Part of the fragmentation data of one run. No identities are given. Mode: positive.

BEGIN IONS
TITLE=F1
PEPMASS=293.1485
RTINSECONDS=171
293.1479 100
291.1119 27
275.2303 13
274.1462 42
259.1545 37
257.9913 22
253.1742 24
250.9640 23
248.1446 14
240.1591 9
233.0648 24
233.0381 17
199.1127 42
173.0727 21
166.0996 30
165.0404 27
159.1100 31
151.0549 25
143.0958 24
95.0931 41
END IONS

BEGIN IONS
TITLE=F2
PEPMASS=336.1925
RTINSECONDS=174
334.2037 33
331.2048 40
329.7081 35
320.2853 43
319.1698 38
317.1756 33
300.2000 28
277.1598 31
270.1891 49
266.1042 29
256.1067 41
253.0692 36
240.1312 35
238.1063 19
235.1230 34
234.1370 37
227.1268 18
220.0383 43
205.0969 50
205.0801 52
199.1422 42
190.1265 43
189.1103 100
177.1169 99
175.0977 31
175.0641 51
166.0386 36
157.0889 35
156.0819 29
155.0875 38
154.0721 22
151.0605 26
150.0445 27
139.0612 36
139.0375 47
105.0696 37
END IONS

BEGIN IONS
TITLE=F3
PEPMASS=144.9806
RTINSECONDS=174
144.9776 100
126.9694 33
121.9637 50
118.0574 4
102.0911 23
END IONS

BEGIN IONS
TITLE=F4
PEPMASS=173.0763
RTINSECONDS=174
173.0773 100
150.0254 11
146.9610 16
144.0837 18
143.9982 9
139.1096 6
137.0784 10
131.9164 3
126.9710 9
95.0856 12
END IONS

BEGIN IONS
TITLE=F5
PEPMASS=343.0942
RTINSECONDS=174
341.2481 18
341.1906 59
332.2043 7
326.0008 8
325.2074 14
321.2013 19
303.1760 7
297.1963 18
284.1550 23
283.1360 16
273.0998 19
247.1651 20
244.1516 15
235.1429 15
233.1833 16
231.0797 14
220.1276 14
219.0632 17
213.1569 73
185.1665 21
181.0491 100
175.1012 23
173.1319 21
165.0838 24
163.0672 47
160.1244 12
158.0729 12
149.0878 24
133.0833 25
133.0612 18
132.0985 22
130.1189 18
120.0760 23
109.0602 16
97.0268 15
89.0542 17
END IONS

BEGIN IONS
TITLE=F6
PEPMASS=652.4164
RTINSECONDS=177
652.4174 100
636.4194 9
635.3824 19
598.3046 6
591.3918 14
577.2574 7
475.1893 9
473.3612 7
457.1487 7
450.2484 6
409.2415 8
408.1740 11
385.1965 6
383.1841 7
381.2444 6
379.2241 10
375.2000 6
370.2209 7
367.2347 6
367.1974 5
360.2289 9
358.1657 7
352.1318 6
351.1457 8
347.1514 5
341.2284 9
337.1107 6
333.1432 6
299.1160 7
231.1571 7
221.1337 8
211.1194 12
177.1142 20
149.0931 7
133.0920 25
89.0619 18
END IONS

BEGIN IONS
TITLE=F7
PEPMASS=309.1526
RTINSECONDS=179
309.1536 100
307.1591 8
291.1369 9
265.1611 5
265.0676 4
251.1541 6
250.1790 10
249.0758 5
233.1236 10
232.1203 4
231.1631 11
176.9722 8
170.0544 7
139.1146 10
121.1006 8
115.0710 9
90.9493 11
END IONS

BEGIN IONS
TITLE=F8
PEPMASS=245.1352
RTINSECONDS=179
245.1378 100
229.1460 8
227.1987 8
227.1173 5
221.0619 7
191.1019 6
189.1098 14
171.1116 10
107.0900 5
101.0979 9
98.1236 3
END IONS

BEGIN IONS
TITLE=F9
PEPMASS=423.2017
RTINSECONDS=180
423.2007 8
421.3261 6
421.2480 10
421.1777 24
406.1943 10
405.2003 18
404.2460 6
387.1808 28
378.2092 5
366.1873 11
365.1913 6
356.1466 11
355.1402 9
333.1478 7
332.2292 9
323.1273 6
307.1186 12
297.1371 10
268.1377 8
261.1488 8
253.0998 7
247.0952 5
223.1445 7
219.1116 9
207.0809 7
197.1362 7
193.1204 7
193.0842 14
187.0694 5
183.0884 7
177.0838 7
173.0757 7
168.0758 13
167.0712 100
161.0545 9
120.0790 12
END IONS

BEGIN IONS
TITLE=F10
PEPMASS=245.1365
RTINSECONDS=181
245.1326 100
229.1786 21
229.1381 17
228.1440 35
227.1611 26
227.1252 22
189.1109 33
188.1220 8
187.0974 17
185.9103 15
181.1382 27
165.1400 19
165.0212 26
125.1004 27
123.1179 17
END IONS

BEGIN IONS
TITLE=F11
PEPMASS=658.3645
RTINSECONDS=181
658.3730 100
656.4459 4
656.3626 3
655.4169 9
620.2583 3
617.9309 4
607.2932 3
601.1796 4
596.3885 5
537.2744 6
472.2913 5
395.1976 3
394.1988 4
377.1666 4
374.0836 3
370.2576 4
315.1290 3
313.0730 8
284.1660 3
284.1332 3
271.0979 4
268.1725 8
247.1018 5
231.1144 4
223.1223 4
220.1518 5
213.1121 4
201.0944 4
186.1210 4
181.0387 4
177.1181 3
175.1100 6
169.0961 4
133.0670 3
129.0527 4
115.0681 3
END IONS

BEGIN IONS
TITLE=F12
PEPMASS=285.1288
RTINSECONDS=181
283.1485 41
269.2376 55
267.1384 48
265.1666 58
261.2454 44
252.1382 79
244.2394 45
239.1427 52
229.2136 54
225.2304 56
207.1391 17
198.0634 55
188.0862 43
185.1020 27
175.1454 76
114.0838 71
109.0196 80
101.0623 100
99.0466 38
END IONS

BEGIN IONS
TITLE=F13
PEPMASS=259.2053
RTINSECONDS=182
259.2030 100
241.1228 3
241.0894 4
235.9910 3
231.2008 5
223.1413 5
221.1364 4
217.0041 8
213.1555 8
209.1792 5
207.0964 3
200.1858 3
199.1445 6
199.0974 5
197.1321 6
185.1631 13
177.0434 4
172.9743 5
161.1449 10
161.1238 5
160.1340 72
151.1027 6
123.1027 8
109.1116 8
101.0647 5
86.0909 4
END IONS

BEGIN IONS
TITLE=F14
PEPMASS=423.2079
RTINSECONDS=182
421.2284 8
421.2048 10
406.1768 12
405.1768 51
403.1581 9
387.2172 13
387.2007 13
387.1183 13
369.1875 12
355.1455 15
329.2203 13
317.2051 9
314.1981 10
273.0354 9
268.0699 9
250.0855 9
245.0838 9
237.1103 13
233.1126 13
220.1189 15
204.7784 9
201.0992 15
193.0818 21
183.1419 9
183.0648 16
179.0847 11
177.0907 12
176.1060 9
173.0702 10
168.0658 12
168.0438 11
167.0682 100
163.0927 13
157.0567 13
133.0797 22
122.0857 19
END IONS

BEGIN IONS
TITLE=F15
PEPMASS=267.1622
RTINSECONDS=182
254.9962 27
251.1719 68
251.1249 41
232.1340 45
231.1776 53
231.1309 35
209.1174 59
206.0968 100
192.0678 61
191.1375 44
188.0616 47
123.1241 49
END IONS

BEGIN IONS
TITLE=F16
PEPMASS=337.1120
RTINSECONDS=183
337.1072 100
335.2608 3
335.1787 13
319.1996 9
319.1613 8
319.1216 9
318.0955 11
314.1250 14
294.1729 8
294.0583 7
292.1224 12
292.0844 18
283.1721 12
283.1251 8
281.1333 11
278.0909 10
277.1747 9
277.1160 11
245.1423 7
235.1266 9
233.1459 8
223.8286 7
199.1316 17
181.1319 10
181.0551 11
177.1057 13
162.0616 9
153.0019 10
133.0859 13
121.0377 8
109.0656 14
103.0425 15
97.0681 20
89.0549 13
END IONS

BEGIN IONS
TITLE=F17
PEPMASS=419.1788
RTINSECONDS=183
417.2889 15
401.1680 24
383.1366 12
372.1510 9
367.2373 9
339.1187 11
331.1034 16
330.1234 20
323.1139 9
319.0858 10
315.1031 9
313.1428 9
299.0967 17
289.0425 10
285.0886 10
265.1094 67
259.0594 11
249.0972 11
247.0939 28
236.0969 28
235.1010 46
223.0949 37
220.9449 11
219.1084 12
217.0833 37
213.0021 11
206.0867 18
205.0860 100
190.0747 10
190.0574 13
187.1068 11
181.0808 11
173.0575 28
167.0723 29
167.0024 13
149.0228 14
END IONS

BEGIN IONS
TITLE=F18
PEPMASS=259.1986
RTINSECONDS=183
259.2024 78
242.1513 11
240.1010 4
237.0925 4
225.1918 6
215.0830 6
214.1683 3
208.0697 6
185.1680 4
185.0798 6
184.0275 6
183.1359 5
181.0865 5
167.1562 6
165.0898 6
160.1343 100
86.0916 5
85.1060 10
END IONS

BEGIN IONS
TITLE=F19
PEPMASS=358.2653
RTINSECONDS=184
341.1166 18
327.1978 18
305.1426 24
283.1731 23
261.1823 22
255.1751 25
245.1915 36
234.9795 18
232.1267 32
229.1815 15
228.1859 38
227.1798 100
222.1302 29
217.1262 16
205.0753 21
200.1797 45
200.1548 16
199.1788 85
199.1256 25
189.1662 23
179.0770 26
177.1158 63
175.1163 17
173.0833 19
166.0865 30
163.0799 21
159.0943 23
133.0798 40
130.0927 29
129.0538 29
125.0988 22
117.0887 20
112.0785 25
105.0745 20
99.0376 29
89.0593 79
END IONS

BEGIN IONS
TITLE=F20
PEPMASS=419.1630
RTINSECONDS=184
402.1573 6
402.1302 6
401.1561 34
384.1514 6
383.1497 13
343.1254 6
341.1008 7
331.1089 7
330.1253 12
315.0825 8
309.1332 6
294.0818 8
266.1115 12
265.1070 58
255.0700 6
253.1149 6
247.0945 8
236.1033 6
235.0997 36
231.0923 7
223.0973 9
217.0901 48
215.0683 6
215.0374 6
206.0928 10
205.0872 100
204.0843 9
203.0737 14
202.0669 11
191.0757 15
190.0619 11
173.0635 30
167.0703 19
156.0599 8
153.0931 7
134.0467 8
END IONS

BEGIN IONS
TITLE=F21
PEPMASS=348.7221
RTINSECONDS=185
347.1203 4
346.1469 10
341.7372 14
340.2151 16
333.2976 10
327.2240 16
327.1870 17
309.1772 6
249.0194 12
237.1623 14
232.0459 14
227.0681 16
224.1174 11
221.1448 29
216.1116 8
213.0222 10
199.1331 16
180.1197 11
179.1112 15
177.1214 25
175.0308 7
162.1417 14
155.0636 12
151.1192 16
149.0551 20
133.0879 100
103.0708 14
103.0407 31
99.1129 14
89.0614 37
87.0412 22
END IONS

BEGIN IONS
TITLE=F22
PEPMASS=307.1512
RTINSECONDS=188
291.1072 51
258.9944 36
253.0880 60
251.1375 34
249.1791 47
240.1400 40
227.0388 36
195.0914 54
194.1056 48
185.0436 50
139.1110 79
127.1452 85
107.0622 100
END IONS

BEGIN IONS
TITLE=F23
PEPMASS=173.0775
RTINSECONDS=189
173.0775 100
167.9499 12
133.0072 11
END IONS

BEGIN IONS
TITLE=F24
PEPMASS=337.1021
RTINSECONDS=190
335.1921 71
331.1776 36
320.1888 60
319.8362 29
319.1521 34
295.8632 22
290.1639 61
273.1749 48
273.1030 100
243.1699 70
235.0928 74
220.0918 71
192.0928 100
181.0444 73
139.0454 75
END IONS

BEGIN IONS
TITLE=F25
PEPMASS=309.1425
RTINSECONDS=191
307.2216 7
307.1567 19
307.1268 20
293.1794 11
292.1405 40
292.1106 17
291.1846 11
291.1382 100
291.1048 59
290.2261 7
281.0501 8
273.1161 10
269.0717 9
262.1106 8
259.0660 6
249.0582 8
247.2194 9
241.0669 12
238.1461 7
234.0396 11
228.9928 9
225.1175 7
211.0682 9
193.1264 11
191.1416 8
178.0842 6
175.1261 10
172.1049 10
171.0941 9
161.1365 14
158.0876 10
154.1429 16
137.0768 8
133.0833 9
121.0368 24
106.0455 9
END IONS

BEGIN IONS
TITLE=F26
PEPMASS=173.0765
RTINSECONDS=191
173.0763 100
155.1164 35
150.9458 22
150.0128 47
113.0233 21
END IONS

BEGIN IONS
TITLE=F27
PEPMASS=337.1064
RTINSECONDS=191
337.1065 100
335.1763 11
335.1402 27
332.2013 10
321.1517 11
319.2010 15
319.1438 14
318.2961 10
317.1991 11
317.0658 14
311.2054 20
303.1270 17
292.1979 6
284.1655 14
281.1822 16
279.1632 13
262.1438 11
233.1117 13
203.0019 13
173.0889 8
172.0901 19
172.0758 14
166.0837 20
158.0685 18
141.0564 12
120.0825 17
99.0799 18
95.0859 12
END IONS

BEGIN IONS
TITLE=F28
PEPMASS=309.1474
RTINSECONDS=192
307.1531 17
307.1066 3
303.1794 3
293.2080 3
293.1667 4
292.1301 6
291.2016 7
291.1292 100
285.0221 4
273.1171 7
269.2410 3
268.1531 2
268.0544 4
263.1578 3
251.0126 5
247.0279 5
239.2001 5
239.1562 4
235.1654 4
229.1396 3
209.0378 4
207.0357 3
179.1420 4
179.0689 3
177.1610 3
173.1081 3
167.1415 4
151.1040 5
139.0757 3
133.1086 4
121.1005 5
101.0547 5
97.1031 3
95.0842 3
93.0730 9
85.0671 5
END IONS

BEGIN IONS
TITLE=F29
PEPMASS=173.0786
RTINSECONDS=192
173.0771 100
162.0094 4
155.1046 40
155.0717 13
149.9456 15
END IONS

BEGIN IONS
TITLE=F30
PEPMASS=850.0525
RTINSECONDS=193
850.0551 43
809.0024 21
808.0083 100
807.9177 20
773.4027 6
695.9937 10
677.9938 7
675.9948 8
675.9368 7
615.1510 5
582.3230 7
563.9684 7
513.3214 5
503.9878 5
479.1367 8
471.9590 6
440.9897 6
431.9461 7
407.2399 5
390.2121 7
385.2678 6
337.9398 5
334.1797 5
323.1269 5
299.9253 11
297.9405 6
245.9426 11
243.1479 5
236.9823 5
228.1484 5
202.1287 7
199.9819 6
196.1060 6
187.1066 6
162.0355 8
149.0460 9
END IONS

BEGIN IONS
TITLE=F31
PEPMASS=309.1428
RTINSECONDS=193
307.1521 8
292.1359 10
291.1378 100
275.2075 11
273.1259 8
264.2384 9
251.2162 24
235.0807 3
233.1210 5
227.1779 5
210.0924 12
206.1535 15
204.1321 4
191.1474 8
184.1662 10
177.1167 11
167.1133 9
151.9759 3
139.0500 6
107.0866 5
85.0660 10
END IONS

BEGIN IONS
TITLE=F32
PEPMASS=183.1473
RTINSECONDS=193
177.9820 38
165.0949 30
157.1375 22
156.1408 100
141.9553 89
137.0941 8
109.1052 32
97.9704 19
95.0918 40
95.0504 54
END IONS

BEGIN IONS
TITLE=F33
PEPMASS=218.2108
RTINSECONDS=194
202.1061 48
181.9685 76
177.9522 70
159.1144 100
153.0938 22
119.0825 62
105.0377 78
END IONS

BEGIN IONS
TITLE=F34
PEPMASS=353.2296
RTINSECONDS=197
353.2260 100
351.6800 7
351.2147 29
351.1687 25
326.1978 15
322.1082 19
314.3150 9
303.1254 15
297.1421 15
294.1264 12
293.1397 12
228.0502 16
224.0802 10
215.0212 18
175.1126 14
171.0995 19
161.1258 14
160.0834 6
95.0882 16
END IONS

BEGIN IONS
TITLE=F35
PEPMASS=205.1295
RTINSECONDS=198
205.1279 100
188.0641 21
178.1120 7
END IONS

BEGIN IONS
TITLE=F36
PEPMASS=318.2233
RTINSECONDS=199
318.2208 22
308.2754 8
302.2125 30
301.2269 25
300.2125 94
300.1281 27
299.2565 14
283.1842 17
282.2090 100
281.1556 10
259.1340 18
257.1437 15
234.0614 14
208.1748 22
207.1695 25
205.1880 19
200.0997 22
189.1620 30
156.1212 16
150.0534 12
134.0630 19
117.0869 15
111.0588 17
109.0971 20
97.0646 19
END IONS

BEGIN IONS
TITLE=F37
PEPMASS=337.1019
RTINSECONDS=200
337.0995 100
335.1859 14
335.1279 6
331.2089 11
331.1874 14
320.1921 14
301.1879 16
289.2222 5
282.1291 16
279.2329 15
279.1772 13
275.1483 9
270.1683 15
261.1470 9
252.1307 12
250.0630 19
243.1404 12
239.1804 10
233.1389 13
231.0135 3
212.1034 11
209.1159 11
204.0516 13
145.0925 15
END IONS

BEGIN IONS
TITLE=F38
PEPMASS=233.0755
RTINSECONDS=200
233.0750 100
231.0352 36
217.1070 63
216.1831 21
215.1210 59
213.9142 15
186.1816 94
186.1627 50
173.0830 56
171.1322 62
161.1313 31
158.0786 33
104.0686 13
101.9444 60
95.0804 41
88.0726 47
END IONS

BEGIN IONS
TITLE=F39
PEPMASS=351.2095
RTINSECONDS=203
351.2128 100
349.1943 11
349.1564 9
342.2445 4
333.2126 7
333.1800 2
331.2344 4
330.0870 7
329.2081 6
328.1564 5
313.1635 6
292.0851 4
291.1512 5
257.1651 5
251.1167 5
231.1458 5
229.1562 6
226.0532 4
223.0881 4
219.0843 5
214.1331 6
206.0430 4
205.1187 3
197.1259 7
193.0148 4
192.1011 4
173.9504 6
171.1075 4
END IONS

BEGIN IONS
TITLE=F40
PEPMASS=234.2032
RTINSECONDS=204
219.0219 24
217.1264 100
217.1033 63
207.0488 43
186.1858 46
157.0016 27
125.0955 38
124.0822 32
119.0820 38
107.0826 24
END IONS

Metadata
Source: Homo sapiens
MS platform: maXis
Preparation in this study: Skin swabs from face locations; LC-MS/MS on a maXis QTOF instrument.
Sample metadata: time: day 14, 88 hours after use; treatment: Colgate facial cleanser; material: facial skin swab
Dataset: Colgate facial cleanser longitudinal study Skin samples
